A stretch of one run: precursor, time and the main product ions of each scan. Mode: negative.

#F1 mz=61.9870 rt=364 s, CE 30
m/z 61.9870(100).

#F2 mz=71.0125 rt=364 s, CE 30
m/z 53.0020(9) 63.5008(2) 64.5710(2) 68.7327(2) 71.0126(100).

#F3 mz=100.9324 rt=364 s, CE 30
m/z 59.0127(8) 73.0280(10) 82.9257(4) 88.0137(4) 100.9324(100).

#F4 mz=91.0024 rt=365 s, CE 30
m/z 62.7175(90) 83.4607(100) 86.4319(91).

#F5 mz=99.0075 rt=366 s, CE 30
m/z 71.0126(100) 99.0077(5).

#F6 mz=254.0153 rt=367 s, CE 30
m/z 61.9870(100).

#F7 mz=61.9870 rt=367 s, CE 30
m/z 61.9870(100).

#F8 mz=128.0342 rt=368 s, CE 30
m/z 82.0284(1) 128.0343(100).

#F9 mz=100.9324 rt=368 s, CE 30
m/z 59.0127(8) 71.0128(6) 73.0282(9) 78.0297(4) 100.9324(100).

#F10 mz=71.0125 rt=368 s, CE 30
m/z 53.0020(9) 56.5363(2) 61.9618(2) 65.3900(2) 68.9970(2) 71.0126(100).

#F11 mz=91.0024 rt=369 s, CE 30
m/z 63.2283(85) 72.0551(88) 84.2142(100).

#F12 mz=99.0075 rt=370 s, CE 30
m/z 53.0021(3) 66.9878(2) 71.0125(100) 78.9645(3) 99.0077(11).

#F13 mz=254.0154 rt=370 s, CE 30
m/z 61.9870(100).

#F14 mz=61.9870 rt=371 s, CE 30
m/z 61.9870(100).

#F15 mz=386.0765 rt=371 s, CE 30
m/z 194.0487(100).

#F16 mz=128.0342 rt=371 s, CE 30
m/z 82.0284(1) 128.0343(100).

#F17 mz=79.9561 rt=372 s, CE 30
m/z 74.9216(1) 76.9014(1) 79.9561(100).

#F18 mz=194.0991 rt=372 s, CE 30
m/z 79.9561(100) 80.9639(7) 106.9797(18) 194.1011(8).

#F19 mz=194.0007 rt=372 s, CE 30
m/z 79.9561(100) 80.9639(9) 106.9797(19).

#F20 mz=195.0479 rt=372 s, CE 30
m/z 79.9561(7) 80.9556(1) 80.9642(1) 106.9797(1) 195.0515(100).

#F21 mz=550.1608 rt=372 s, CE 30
m/z 194.0487(100).

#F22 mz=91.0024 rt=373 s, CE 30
m/z 67.8611(100) 78.5489(89).

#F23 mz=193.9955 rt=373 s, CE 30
m/z 79.9561(100) 80.9639(7) 106.9797(16) 193.9936(9).

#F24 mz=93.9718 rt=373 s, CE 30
m/z 70.8880(100) 73.9891(91).

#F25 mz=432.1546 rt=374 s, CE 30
m/z 194.0488(100).

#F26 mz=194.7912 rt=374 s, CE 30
m/z 79.9561(100) 80.9556(12) 106.9799(12).

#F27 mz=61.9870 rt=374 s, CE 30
m/z 61.9870(100).

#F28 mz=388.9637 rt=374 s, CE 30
m/z 194.0487(100).

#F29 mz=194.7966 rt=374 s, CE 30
m/z 79.9561(100) 80.9555(11) 106.9796(13).

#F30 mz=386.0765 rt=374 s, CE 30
m/z 194.0487(100).

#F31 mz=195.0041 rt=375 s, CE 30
m/z 79.9561(100) 80.9556(11) 106.9798(13).

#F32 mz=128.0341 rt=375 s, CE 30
m/z 82.0285(2) 128.0343(100).

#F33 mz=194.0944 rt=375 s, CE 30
m/z 79.9561(100) 80.9640(6) 106.9797(16).

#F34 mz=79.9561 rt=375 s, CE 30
m/z 53.0625(3) 53.8385(3) 56.4971(3) 79.9561(100).

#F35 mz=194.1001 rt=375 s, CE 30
m/z 79.9561(100) 80.9641(6) 106.9797(15) 194.1026(9).

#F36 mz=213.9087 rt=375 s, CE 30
m/z 57.9289(69) 66.9646(87) 148.1128(100).

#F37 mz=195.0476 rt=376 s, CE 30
m/z 79.9561(100) 80.9557(10) 80.9641(8) 106.9799(13).

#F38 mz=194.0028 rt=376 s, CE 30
m/z 79.9561(100) 80.9638(6) 106.9797(17) 194.0063(11).

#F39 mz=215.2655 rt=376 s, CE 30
m/z 76.9798(63) 89.0234(60) 186.8979(100).

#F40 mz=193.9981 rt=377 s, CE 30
m/z 79.9560(100) 80.9638(6) 106.9797(16) 193.9964(7).

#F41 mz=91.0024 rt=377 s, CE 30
m/z 58.6697(100) 70.1529(98) 76.2955(91).

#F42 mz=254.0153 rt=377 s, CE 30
m/z 61.9870(100).

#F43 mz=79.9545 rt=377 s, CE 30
m/z 64.1525(3) 75.9387(3) 79.9561(100).

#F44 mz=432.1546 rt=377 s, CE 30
m/z 79.9560(2) 194.0487(100).

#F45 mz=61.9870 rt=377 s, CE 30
m/z 61.9870(100).

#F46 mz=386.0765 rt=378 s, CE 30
m/z 194.0487(100).

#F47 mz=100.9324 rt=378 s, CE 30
m/z 59.0125(3) 73.0282(5) 100.9324(100).

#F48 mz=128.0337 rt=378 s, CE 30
m/z 77.0417(1) 82.0284(2) 128.0342(100).

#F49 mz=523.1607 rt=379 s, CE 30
m/z 194.0487(100).

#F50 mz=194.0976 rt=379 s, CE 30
m/z 79.9561(100) 106.9796(17).

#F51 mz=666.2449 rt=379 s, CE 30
m/z 194.0486(100).

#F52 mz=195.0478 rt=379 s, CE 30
m/z 79.9561(6) 80.9554(1) 106.9797(1) 195.0517(100).

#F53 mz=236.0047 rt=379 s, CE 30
m/z 61.9870(100) 120.0445(2) 142.9977(11).

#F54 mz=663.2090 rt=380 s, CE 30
m/z 194.0486(100).

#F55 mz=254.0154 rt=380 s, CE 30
m/z 61.9870(100).

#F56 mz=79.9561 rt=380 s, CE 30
m/z 52.8450(4) 65.7341(4) 73.2244(4) 79.9561(100).

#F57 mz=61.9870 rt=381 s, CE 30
m/z 61.9870(100).

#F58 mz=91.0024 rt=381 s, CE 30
m/z 63.6805(100).

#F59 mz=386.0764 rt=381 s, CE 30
m/z 194.0487(100).

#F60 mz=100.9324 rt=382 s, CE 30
m/z 57.0336(3) 73.0280(5) 100.9324(100).

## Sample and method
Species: Arabidopsis thaliana
Acquired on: Thermo Q Exactive HF hybrid Orbitrap
Material: plant tissue
Method: HILIC amide, negative mode
Data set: Arabidopsis Nit1 knockout metabolomics
Repository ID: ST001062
